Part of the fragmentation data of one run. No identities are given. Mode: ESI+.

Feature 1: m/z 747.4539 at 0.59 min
• [177.158,15.8]
• [221.276,20.4]
• [273.818,18.1]
• [355.125,16.6]
• [378.465,18.2]
• [406.337,16.9]
• [613.237,75.9]
• [716.821,14.5]
• [737.902,100.0]
• [738.829,69.0]

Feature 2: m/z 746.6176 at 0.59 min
• [221.184,37.3]
• [251.778,31.5]
• [265.182,27.1]
• [378.374,45.3]
• [406.399,77.2]
• [407.416,58.3]
• [613.206,100.0]
• [694.326,33.4]
• [738.011,64.6]
• [738.655,30.2]

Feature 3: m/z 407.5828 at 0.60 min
• [221.179,5.1]
• [250.277,7.6]
• [265.239,5.2]
• [362.422,100.0]
• [363.273,8.0]
• [370.692,5.0]
• [388.217,7.2]
• [389.215,3.9]
• [390.203,8.3]
• [391.294,18.1]

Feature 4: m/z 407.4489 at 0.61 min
• [360.411,100.0]
• [361.412,26.3]
• [362.424,3.9]

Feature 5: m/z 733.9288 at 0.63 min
• [350.401,44.6]
• [364.036,39.6]
• [378.414,46.7]
• [384.337,63.5]
• [613.153,83.2]
• [681.367,32.2]
• [703.317,35.9]
• [716.553,36.5]
• [724.974,100.0]
• [725.783,38.8]

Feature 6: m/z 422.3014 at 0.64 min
• [239.283,78.6]
• [361.127,46.5]
• [363.208,28.7]
• [375.343,49.3]
• [376.398,38.9]
• [402.716,48.7]
• [403.424,64.5]
• [404.475,35.2]
• [405.293,86.8]
• [420.411,100.0]

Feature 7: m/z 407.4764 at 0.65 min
• [360.395,100.0]
• [361.424,24.1]
• [362.483,3.7]

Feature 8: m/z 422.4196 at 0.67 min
• [239.261,94.7]
• [361.319,43.7]
• [363.094,27.3]
• [376.404,24.5]
• [377.397,24.4]
• [402.362,34.2]
• [403.488,100.0]
• [404.773,90.8]
• [405.487,38.1]
• [420.432,64.7]

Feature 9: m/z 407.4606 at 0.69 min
• [360.443,100.0]
• [361.428,21.7]

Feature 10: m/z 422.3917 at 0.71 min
• [239.220,100.0]
• [361.260,25.4]
• [363.212,24.6]
• [374.440,82.2]
• [376.451,73.7]
• [402.860,57.7]
• [403.654,87.1]
• [404.468,54.7]
• [405.431,54.0]
• [420.334,46.4]

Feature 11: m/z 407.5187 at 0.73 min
• [360.363,100.0]
• [361.430,23.6]
• [362.422,3.2]

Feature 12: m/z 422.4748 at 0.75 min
• [223.221,37.4]
• [239.228,98.0]
• [336.270,23.4]
• [361.186,37.5]
• [362.849,44.2]
• [402.423,34.6]
• [403.437,100.0]
• [405.444,58.4]
• [406.265,20.2]
• [420.448,73.6]

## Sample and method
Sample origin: Natrarchaeobius chitinivorans
Instrument: LTQ XL
Run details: material: archaeal biomass lipid extract; setting: hypersaline lake isolate
Title: Lipidome of archaea From Hypersaline Lakes2
Accession: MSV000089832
